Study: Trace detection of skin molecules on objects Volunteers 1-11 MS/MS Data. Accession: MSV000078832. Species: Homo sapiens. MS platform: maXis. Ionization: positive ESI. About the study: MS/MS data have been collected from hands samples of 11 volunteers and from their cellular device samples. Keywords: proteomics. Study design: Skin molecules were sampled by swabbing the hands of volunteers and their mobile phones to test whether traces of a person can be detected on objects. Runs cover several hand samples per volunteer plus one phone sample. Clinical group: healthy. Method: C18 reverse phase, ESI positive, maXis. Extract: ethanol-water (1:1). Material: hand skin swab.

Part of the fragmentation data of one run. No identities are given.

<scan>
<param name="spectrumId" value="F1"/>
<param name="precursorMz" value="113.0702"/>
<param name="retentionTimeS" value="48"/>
<MZ>81.0147 84.0556 86.0591 100.8518</MZ>
<height>50 60 100 43</height>
</scan>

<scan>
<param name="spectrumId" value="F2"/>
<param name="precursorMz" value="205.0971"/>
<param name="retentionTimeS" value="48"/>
<MZ>83.8970 113.0587 114.0548 116.0452 118.0636 144.0423 144.0806 146.0600 146.9571 151.1652 158.0796 159.1001 162.0983 170.0548 170.0743 173.0572 182.0243 188.0301 188.0707 189.0750 195.1211 205.0969</MZ>
<height>5 4 4 5 8 4 14 20 6 6 6 10 4 5 6 7 4 5 100 15 5 33</height>
</scan>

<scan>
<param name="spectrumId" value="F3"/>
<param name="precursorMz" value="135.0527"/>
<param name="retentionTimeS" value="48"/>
<MZ>93.0379 107.0687 116.0323 124.0370 127.0700 135.0527</MZ>
<height>12 11 7 11 16 100</height>
</scan>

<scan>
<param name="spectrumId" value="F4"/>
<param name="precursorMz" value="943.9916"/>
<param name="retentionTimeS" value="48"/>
<MZ>127.0723 176.0369 455.0131 494.7927 521.8112 556.4184 557.5027 636.9420 715.9754 753.7891 757.7642 777.8572 840.8380 871.7701 881.0967 928.0197 928.5590 931.0637 939.7318 943.9901</MZ>
<height>22 18 17 17 35 3 18 20 12 21 12 20 17 5 23 6 10 15 6 100</height>
</scan>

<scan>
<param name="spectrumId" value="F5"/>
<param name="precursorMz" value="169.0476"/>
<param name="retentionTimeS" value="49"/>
<MZ>88.9534 127.0723 141.0692 146.0399 152.0688 169.0508</MZ>
<height>47 33 45 32 30 100</height>
</scan>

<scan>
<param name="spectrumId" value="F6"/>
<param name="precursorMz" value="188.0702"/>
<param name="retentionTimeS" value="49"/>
<MZ>97.0612 118.0722 129.9537 132.0982 133.9794 137.0959 143.1176 143.9969 144.0685 144.0889 146.0597 153.8941 153.9608 156.0904 158.0746 158.9636 164.9826 165.0030 167.0121 171.0614 181.9525 188.0701</MZ>
<height>33 23 34 25 27 24 27 23 33 44 52 29 28 31 33 25 26 26 27 30 25 100</height>
</scan>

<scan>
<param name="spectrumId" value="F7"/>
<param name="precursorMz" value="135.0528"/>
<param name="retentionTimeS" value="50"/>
<MZ>77.0596 104.9921 106.9627 110.9748 111.8460 114.9103 116.0324 121.0932 123.0092 124.0371 124.9958 132.0320 135.0535</MZ>
<height>12 10 12 9 9 13 11 13 15 15 14 12 100</height>
</scan>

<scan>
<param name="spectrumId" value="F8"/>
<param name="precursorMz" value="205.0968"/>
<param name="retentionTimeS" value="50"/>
<MZ>84.9625 85.8945 100.9498 120.0798 131.9726 132.0872 136.1591 144.0787 146.0605 159.0902 160.1041 163.9445 170.0573 172.0566 173.0729 186.0880 187.9347 188.0710 189.0696 192.0882 200.9849 205.0957</MZ>
<height>7 7 7 6 6 7 7 9 46 6 6 6 6 7 6 7 6 100 13 6 6 21</height>
</scan>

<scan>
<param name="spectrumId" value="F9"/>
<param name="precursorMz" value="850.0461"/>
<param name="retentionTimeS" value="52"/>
<MZ>227.0035 281.1101 359.9561 410.9922 551.7458 563.9640 602.8023 635.9613 638.4684 675.9897 680.4152 688.8404 693.9760 723.9318 762.8420 801.9481 807.9182 807.9990 808.9982 824.4470 847.7319 850.0453</MZ>
<height>25 39 29 24 34 76 34 25 31 49 25 34 29 35 25 29 29 100 81 25 28 32</height>
</scan>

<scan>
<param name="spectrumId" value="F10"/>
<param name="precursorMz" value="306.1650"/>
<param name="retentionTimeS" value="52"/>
<MZ>127.1215 132.1005 147.0752 148.0416 173.1266 175.0732 183.1153 187.0903 195.0599 195.0904 196.9366 210.1664 223.8918 229.0367 260.0388 270.1448 283.0341 288.1497 290.1281</MZ>
<height>24 23 100 20 36 28 42 11 26 39 11 23 30 42 25 25 26 51 21</height>
</scan>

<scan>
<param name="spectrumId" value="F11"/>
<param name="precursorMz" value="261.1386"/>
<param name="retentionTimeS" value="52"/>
<MZ>85.0339 132.0959 132.1142 144.0088 144.0828 146.9980 150.0545 178.9648 197.1328 198.1161 206.9152 216.9412 225.1375 235.0108 238.9759 243.1306 244.1163 244.1411 245.0836 255.8193 261.1414</MZ>
<height>43 35 12 31 24 30 44 34 34 34 29 34 30 16 18 100 31 33 32 5 73</height>
</scan>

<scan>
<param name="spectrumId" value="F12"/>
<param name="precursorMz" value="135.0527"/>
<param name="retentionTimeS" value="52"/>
<MZ>81.1059 82.0490 90.9054 92.8863 98.9928 103.0769 109.8606 110.9746 116.9703 117.0369 129.8538 135.0529</MZ>
<height>11 8 13 8 10 9 11 10 10 9 12 100</height>
</scan>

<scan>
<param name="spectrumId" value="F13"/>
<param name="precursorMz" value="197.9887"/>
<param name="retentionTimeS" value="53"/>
<MZ>114.9719 128.9533 139.0717 142.0107 155.0408 157.9993 158.9608 158.9783 162.1411 174.8090 174.9717 175.9733 176.0102 176.9587 179.0710 185.0391 188.0188 192.9957</MZ>
<height>41 45 33 40 26 39 24 37 45 48 100 37 16 18 35 46 23 44</height>
</scan>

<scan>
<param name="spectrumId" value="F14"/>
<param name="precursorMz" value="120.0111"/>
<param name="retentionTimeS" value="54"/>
<MZ>96.5308 105.0246 120.0095</MZ>
<height>27 32 100</height>
</scan>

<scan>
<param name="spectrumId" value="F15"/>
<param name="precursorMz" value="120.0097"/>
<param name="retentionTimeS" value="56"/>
<MZ>81.1991 89.8259 93.0570 106.0339 120.0098</MZ>
<height>5 39 32 38 100</height>
</scan>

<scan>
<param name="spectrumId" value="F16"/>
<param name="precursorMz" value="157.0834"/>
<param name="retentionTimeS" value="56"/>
<MZ>99.0780 106.9925 116.9768 124.9689 132.0113 133.9780 139.0730 141.0856 142.0108 142.9914 157.0854</MZ>
<height>26 23 43 35 32 100 32 24 47 43 94</height>
</scan>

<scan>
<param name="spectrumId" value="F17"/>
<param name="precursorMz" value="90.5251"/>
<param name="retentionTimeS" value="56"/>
<MZ>79.0190 79.0698 80.0330 88.0238 88.1112</MZ>
<height>61 17 10 100 10</height>
</scan>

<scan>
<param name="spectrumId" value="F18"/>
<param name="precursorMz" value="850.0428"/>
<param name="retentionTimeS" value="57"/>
<MZ>175.9892 237.9744 247.9250 249.0568 285.1290 297.9376 319.9259 403.3268 451.9528 521.0748 543.9443 545.9677 563.9836 565.0314 573.9926 594.0200 637.7947 807.9991 808.7261 808.9980 847.9831 850.0480</MZ>
<height>20 19 18 21 21 16 17 18 17 19 19 18 41 21 23 21 16 100 18 27 20 21</height>
</scan>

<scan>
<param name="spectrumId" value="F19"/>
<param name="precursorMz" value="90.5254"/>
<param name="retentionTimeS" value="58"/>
<MZ>79.0181 80.6874 84.1723 88.0209 90.5228</MZ>
<height>30 14 29 100 33</height>
</scan>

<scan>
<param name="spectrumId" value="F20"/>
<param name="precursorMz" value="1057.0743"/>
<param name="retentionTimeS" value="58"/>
<MZ>114.0994 133.1174 135.0635 136.0746 282.1347 645.2708 692.9180 700.9039 743.2703 745.8862 817.9495 830.9814 831.6638 831.8015 845.7930 922.8762 943.9945 944.1445 945.0001 945.0095 1014.8254 1054.0812</MZ>
<height>10 12 13 16 11 10 18 12 15 18 12 10 8 9 10 11 100 12 19 14 14 9</height>
</scan>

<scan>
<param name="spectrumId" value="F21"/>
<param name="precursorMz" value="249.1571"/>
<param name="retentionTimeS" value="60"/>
<MZ>83.1137 114.0888 131.0670 135.0533 136.0737 137.0854 137.1355 154.0841 162.9959 180.9445 181.0836 207.9723 232.0627</MZ>
<height>13 10 5 53 100 21 6 18 17 10 19 20 13</height>
</scan>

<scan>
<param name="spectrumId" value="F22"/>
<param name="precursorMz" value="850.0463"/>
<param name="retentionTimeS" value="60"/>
<MZ>161.0314 167.0711 227.0785 227.9275 229.7688 267.0093 271.9261 299.9323 319.9511 337.9569 359.9449 384.1447 452.0058 540.2117 551.4844 668.8439 675.9896 683.4225 787.9797 807.9943 847.8422 847.9406</MZ>
<height>27 27 35 23 23 25 26 25 40 33 92 23 35 32 42 25 40 28 23 100 24 30</height>
</scan>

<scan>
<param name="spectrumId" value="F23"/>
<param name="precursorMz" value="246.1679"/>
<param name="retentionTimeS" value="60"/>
<MZ>89.0041 103.8559 109.1428 135.0549 136.0697 144.1019 154.0668 155.0089 163.0289 187.0903 195.0238 201.1370 203.0285 218.1998 224.0199 227.0156 227.0965 229.0458 230.9823 246.1673</MZ>
<height>39 49 24 27 37 32 39 33 25 36 41 50 22 40 29 32 27 35 15 100</height>
</scan>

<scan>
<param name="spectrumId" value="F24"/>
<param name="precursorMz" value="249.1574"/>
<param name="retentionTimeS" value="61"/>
<MZ>94.8771 101.9614 130.0058 135.0509 136.0754 136.8538 154.0890 179.1830 189.1142 198.9709 207.0868 232.0687 246.7522</MZ>
<height>26 19 22 100 82 6 14 36 23 23 20 23 15</height>
</scan>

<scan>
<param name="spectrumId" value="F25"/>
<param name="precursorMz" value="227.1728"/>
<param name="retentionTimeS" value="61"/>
<MZ>84.0482 97.9863 105.1163 114.0896 116.0408 143.1104 151.0355 163.0289 173.0466 181.9544 183.1113 184.9753 186.9678 192.0190 192.0411 196.9951 197.2213 204.9800 207.9894 209.1728 212.0911 227.1751</MZ>
<height>16 21 16 100 16 22 17 20 23 15 23 20 33 15 32 10 11 11 11 21 21 20</height>
</scan>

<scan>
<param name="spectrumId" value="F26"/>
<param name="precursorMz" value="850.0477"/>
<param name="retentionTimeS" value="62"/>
<MZ>154.0717 205.1252 245.9344 257.9295 289.9418 328.9680 501.0454 514.8828 544.4633 583.9661 597.5449 655.9777 675.9903 676.9901 754.9467 791.2097 808.0028 808.9859 808.9932 809.1000 810.9736 850.0480</MZ>
<height>29 33 33 24 28 27 24 29 35 33 37 42 43 35 37 24 86 55 26 40 29 100</height>
</scan>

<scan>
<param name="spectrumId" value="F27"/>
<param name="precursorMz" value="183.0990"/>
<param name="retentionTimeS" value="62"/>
<MZ>84.9605 89.9371 97.9902 98.9137 112.9634 113.9507 125.9888 133.9787 137.0935 141.9584 142.9771 143.9920 147.0414 157.1381 159.0136 159.9673 159.9907 160.9703 165.0923 171.0716 176.9800 183.0991</MZ>
<height>19 24 19 18 25 21 26 26 20 44 25 20 21 26 21 48 21 21 19 20 19 100</height>
</scan>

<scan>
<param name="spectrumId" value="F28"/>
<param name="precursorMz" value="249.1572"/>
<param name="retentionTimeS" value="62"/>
<MZ>114.0951 124.0125 135.0510 136.0725 137.9752 143.1103 145.0153 153.0685 155.0880 167.0736 171.0612 188.9228 191.0666 196.9811 197.0509 203.0397 209.0845 222.0356 230.7495 232.2201 249.1532</MZ>
<height>16 14 70 100 10 19 16 18 16 18 16 23 16 12 16 9 22 22 12 16 56</height>
</scan>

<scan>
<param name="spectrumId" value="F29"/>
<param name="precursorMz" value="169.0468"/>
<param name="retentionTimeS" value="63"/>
<MZ>84.9587 109.0617 137.0446 152.9505 160.0787 169.0454</MZ>
<height>28 25 33 18 26 100</height>
</scan>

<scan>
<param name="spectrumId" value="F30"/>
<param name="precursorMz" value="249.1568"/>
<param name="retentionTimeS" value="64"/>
<MZ>75.0768 102.8913 119.0879 135.0079 135.0522 136.0736 154.0840 157.0758 173.1198 191.0226 221.0380 225.1284 228.1555 233.0513 249.1541</MZ>
<height>15 8 19 13 41 100 10 12 14 15 11 15 18 14 29</height>
</scan>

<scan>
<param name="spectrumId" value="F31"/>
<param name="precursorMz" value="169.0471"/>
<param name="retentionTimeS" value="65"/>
<MZ>80.8733 83.0520 84.9734 124.0259 129.1319 135.0265 136.0291 139.9846 145.0800 145.9942 146.0327 147.9921 148.0658 150.0034 151.0404 152.9492 156.0605 169.0433</MZ>
<height>15 28 19 26 20 5 30 36 34 22 19 25 9 31 21 22 28 100</height>
</scan>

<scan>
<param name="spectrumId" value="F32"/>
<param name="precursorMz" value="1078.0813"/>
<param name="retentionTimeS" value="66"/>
<MZ>109.1220 153.0528 154.0951 157.0815 263.1526 630.0585 655.9802 675.3611 750.7121 773.9344 797.1454 812.9177 850.3224 873.9261 902.2566 922.0108 922.9791 931.7734 934.7385 943.9674 945.0065 1052.4482</MZ>
<height>20 22 23 100 23 26 26 15 20 21 22 21 20 25 24 19 18 15 19 16 16 35</height>
</scan>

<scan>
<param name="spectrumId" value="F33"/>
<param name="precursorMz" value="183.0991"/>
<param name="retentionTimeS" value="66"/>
<MZ>97.9655 98.9731 124.0724 125.9849 131.9657 133.9747 135.0462 141.0574 141.9564 143.9993 150.9989 159.9706 161.7970 161.9716 167.0094 172.9629 183.1010</MZ>
<height>26 23 21 30 6 37 22 18 33 36 18 48 4 16 17 10 100</height>
</scan>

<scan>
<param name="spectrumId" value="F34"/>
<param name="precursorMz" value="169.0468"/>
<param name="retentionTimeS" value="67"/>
<MZ>81.0720 110.0068 110.9726 123.0488 138.0454 142.0655 152.9565 157.0186 169.0458</MZ>
<height>28 33 27 32 30 22 45 30 100</height>
</scan>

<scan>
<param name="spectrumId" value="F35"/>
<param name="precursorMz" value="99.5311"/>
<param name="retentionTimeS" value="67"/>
<MZ>82.0113 88.0236 95.0263 98.0296</MZ>
<height>50 100 67 58</height>
</scan>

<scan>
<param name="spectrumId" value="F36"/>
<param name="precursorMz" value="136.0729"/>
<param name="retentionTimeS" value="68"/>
<MZ>97.9902 109.0597 114.0144 114.8612 116.9339 117.0780 119.1574 126.0478 133.9149 136.0730</MZ>
<height>5 5 6 4 4 4 4 6 4 100</height>
</scan>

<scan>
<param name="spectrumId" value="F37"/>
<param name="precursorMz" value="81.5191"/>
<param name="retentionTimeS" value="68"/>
<MZ>79.0172</MZ>
<height>100</height>
</scan>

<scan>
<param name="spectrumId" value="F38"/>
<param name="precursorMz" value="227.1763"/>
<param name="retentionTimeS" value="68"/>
<MZ>86.0918 98.9554 107.0790 113.1115 114.0896 115.0946 116.0687 118.0830 128.9512 143.9325 144.9340 148.0368 170.0535 178.8451 183.1180 184.9717 186.9605 202.9577 202.9888 209.1557 211.1017 227.1777</MZ>
<height>32 14 17 19 100 27 22 21 22 18 18 23 17 16 16 15 24 30 15 16 21 54</height>
</scan>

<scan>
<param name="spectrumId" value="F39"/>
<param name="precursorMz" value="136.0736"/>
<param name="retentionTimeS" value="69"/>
<MZ>93.0418 95.0225 96.1230 97.9914 105.9398 107.0337 115.0532 118.0463 121.0472 126.0587 133.9805 136.0736</MZ>
<height>4 4 5 5 5 4 7 8 5 5 9 100</height>
</scan>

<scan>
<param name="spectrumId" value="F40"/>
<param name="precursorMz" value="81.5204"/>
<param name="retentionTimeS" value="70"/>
<MZ>79.0286 79.8428</MZ>
<height>100 24</height>
</scan>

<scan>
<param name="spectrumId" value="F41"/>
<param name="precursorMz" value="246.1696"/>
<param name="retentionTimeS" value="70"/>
<MZ>114.0910 118.0874 127.0118 134.1014 134.8602 135.0549 136.0735 137.1030 154.0842 169.0203 171.9626 193.1398 198.1415 203.0286 207.1414 215.0326 228.2249 229.1061 246.1703</MZ>
<height>26 26 33 12 36 100 78 36 23 36 19 43 28 29 36 16 43 35 33</height>
</scan>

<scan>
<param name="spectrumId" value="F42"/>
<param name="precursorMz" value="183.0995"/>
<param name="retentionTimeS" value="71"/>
<MZ>84.9588 97.9667 101.9514 113.9636 115.9660 123.0467 133.9771 141.9599 141.9803 142.9797 143.8777 151.0723 153.0565 159.9700 160.0110 172.1036 183.0955</MZ>
<height>20 38 21 14 21 14 25 40 21 16 10 30 22 40 32 18 100</height>
</scan>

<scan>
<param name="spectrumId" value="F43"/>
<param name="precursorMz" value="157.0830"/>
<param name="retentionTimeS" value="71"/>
<MZ>83.9535 97.0437 97.9903 102.0941 106.9947 110.0736 115.1173 116.9705 121.0976 128.9542 133.9426 133.9804 134.9781 141.0940 157.0818</MZ>
<height>17 19 29 19 22 25 14 23 21 27 31 53 30 27 100</height>
</scan>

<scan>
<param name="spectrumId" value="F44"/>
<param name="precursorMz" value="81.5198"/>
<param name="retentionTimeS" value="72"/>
<MZ>79.0168</MZ>
<height>100</height>
</scan>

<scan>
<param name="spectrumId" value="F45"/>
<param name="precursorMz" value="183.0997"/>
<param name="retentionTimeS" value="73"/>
<MZ>97.9667 101.9514 133.9794 134.0162 141.9579 142.9606 143.1033 143.9962 149.0404 153.9558 157.0660 159.0639 159.9700 165.1027 172.0618 173.0781 177.9791 183.0983</MZ>
<height>21 28 18 21 21 13 17 47 17 20 26 13 47 19 23 28 9 100</height>
</scan>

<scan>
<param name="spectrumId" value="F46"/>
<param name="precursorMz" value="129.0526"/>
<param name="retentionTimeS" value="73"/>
<MZ>86.0623 109.0431 110.8973 116.0345 117.0221 118.0031</MZ>
<height>70 100 75 84 82 77</height>
</scan>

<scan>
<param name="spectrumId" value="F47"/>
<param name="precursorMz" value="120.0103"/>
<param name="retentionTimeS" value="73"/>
<MZ>96.9927 102.0157 107.9968 120.0087</MZ>
<height>39 33 46 100</height>
</scan>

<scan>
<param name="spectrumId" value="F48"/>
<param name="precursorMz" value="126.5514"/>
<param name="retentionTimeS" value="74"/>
<MZ>79.0150 84.9585 101.0337 115.0361 121.0012</MZ>
<height>39 100 48 49 52</height>
</scan>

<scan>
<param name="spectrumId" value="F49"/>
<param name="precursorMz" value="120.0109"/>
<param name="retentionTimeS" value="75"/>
<MZ>96.9926 97.0103 102.0076 120.0113</MZ>
<height>24 28 26 100</height>
</scan>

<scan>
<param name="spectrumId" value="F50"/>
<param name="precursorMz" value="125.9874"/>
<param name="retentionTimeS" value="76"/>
<MZ>84.9587 97.0431 125.9849</MZ>
<height>100 35 36</height>
</scan>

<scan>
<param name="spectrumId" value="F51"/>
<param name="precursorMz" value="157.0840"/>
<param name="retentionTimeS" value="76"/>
<MZ>105.0287 106.9925 110.0652 120.0318 133.9767 134.0184 134.9780 140.9653 141.0975 144.1329 157.0826</MZ>
<height>45 18 28 38 41 24 56 26 19 32 100</height>
</scan>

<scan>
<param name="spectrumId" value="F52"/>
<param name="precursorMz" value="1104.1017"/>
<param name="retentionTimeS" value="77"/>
<MZ>179.0127 181.0756 183.1001 184.1023 222.1543 402.9597 464.9816 690.5432 837.2887 845.9030 855.8526 879.7508 882.9156 899.3138 913.9739 924.3331 943.8635 943.9855 951.8237 956.9419 1002.8610 1005.9874</MZ>
<height>14 16 100 24 14 11 24 13 14 9 10 14 11 12 14 9 9 24 17 12 13 14</height>
</scan>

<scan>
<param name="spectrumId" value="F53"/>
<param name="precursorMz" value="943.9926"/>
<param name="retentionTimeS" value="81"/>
<MZ>173.0152 222.1453 249.0601 313.1745 331.9218 376.9243 410.9680 469.9223 520.7936 573.0403 651.9417 661.0225 674.7874 712.6473 726.9476 905.0067 909.6676 925.1857 925.3248 932.8907 941.0364 943.9924</MZ>
<height>10 8 5 6 6 5 10 8 6 6 8 8 6 7 10 6 5 7 5 6 5 100</height>
</scan>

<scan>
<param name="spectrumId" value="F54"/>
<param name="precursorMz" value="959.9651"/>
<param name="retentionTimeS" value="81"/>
<MZ>135.0034 136.0731 287.9876 451.9253 498.5022 617.7333 661.6414 662.9722 676.7728 677.9634 706.5017 713.9540 750.4286 753.9906 767.6946 817.7959 817.9836 825.9380 944.0344 955.2628 957.9796 959.9619</MZ>
<height>28 28 44 16 55 27 16 24 17 20 22 33 33 21 38 35 38 16 16 31 81 100</height>
</scan>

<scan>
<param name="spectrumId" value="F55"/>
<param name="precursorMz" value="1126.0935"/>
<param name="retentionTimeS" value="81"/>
<MZ>184.1043 188.0703 189.0677 203.1361 205.0968 206.0925 209.0783 209.1326 227.0784 249.0633 543.9669 602.2408 679.0150 692.6876 747.9299 756.0673 810.4810 922.0031 922.0611 922.9970 923.1118 944.0090</MZ>
<height>17 100 47 22 42 35 22 21 22 20 25 25 17 18 33 16 19 34 19 17 21 21</height>
</scan>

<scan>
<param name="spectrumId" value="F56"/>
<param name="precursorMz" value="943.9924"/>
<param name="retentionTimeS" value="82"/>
<MZ>227.1024 395.2357 415.2368 449.4342 498.4934 503.9033 619.7618 650.9925 662.9928 674.9684 691.8975 708.0992 731.9810 736.4594 769.5033 769.9668 841.9741 900.0833 937.5621 941.0067 942.1436 943.9920</MZ>
<height>10 6 5 4 8 7 5 4 7 8 7 6 5 9 8 5 6 5 5 7 8 100</height>
</scan>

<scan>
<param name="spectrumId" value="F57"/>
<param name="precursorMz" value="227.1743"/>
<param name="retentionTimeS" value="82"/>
<MZ>86.0973 114.0911 116.0944 117.9771 143.9992 162.0906 163.9418 169.0952 174.2050 183.1153 185.0826 186.9570 189.0596 191.9088 203.0001 204.9658 206.1063 209.1355 209.9733 210.1578 211.1074 227.1728</MZ>
<height>25 100 21 20 15 23 10 22 25 29 18 17 28 15 19 21 27 18 19 20 21 15</height>
</scan>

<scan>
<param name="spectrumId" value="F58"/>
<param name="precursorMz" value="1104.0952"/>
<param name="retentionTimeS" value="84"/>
<MZ>181.0865 182.0968 183.0982 184.1013 295.0783 536.8931 584.1347 664.4637 673.0789 716.8750 771.3530 790.7850 818.9742 819.9762 843.9782 872.6335 899.3798 907.8994 916.0017 943.9953 945.0191 1005.9752</MZ>
<height>19 10 100 21 21 11 20 16 9 10 12 10 11 11 11 12 13 10 10 20 16 13</height>
</scan>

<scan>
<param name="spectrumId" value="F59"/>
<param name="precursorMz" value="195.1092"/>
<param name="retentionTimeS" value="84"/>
<MZ>127.0342 129.9809 135.0549 135.1421 136.0532 136.0737 137.0783 138.1225 152.9481 157.0311 176.9749 179.1006 184.0127 186.0526 188.9749</MZ>
<height>9 16 17 6 16 100 18 11 14 15 12 13 15 19 15</height>
</scan>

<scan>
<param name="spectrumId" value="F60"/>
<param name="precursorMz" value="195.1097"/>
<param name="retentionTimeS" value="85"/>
<MZ>84.9624 97.9903 127.8469 129.8857 135.0562 136.0727 137.0727 138.1482 150.8548 153.0539 170.0069 176.9805 188.7753</MZ>
<height>20 18 23 22 24 100 24 8 23 26 22 31 8</height>
</scan>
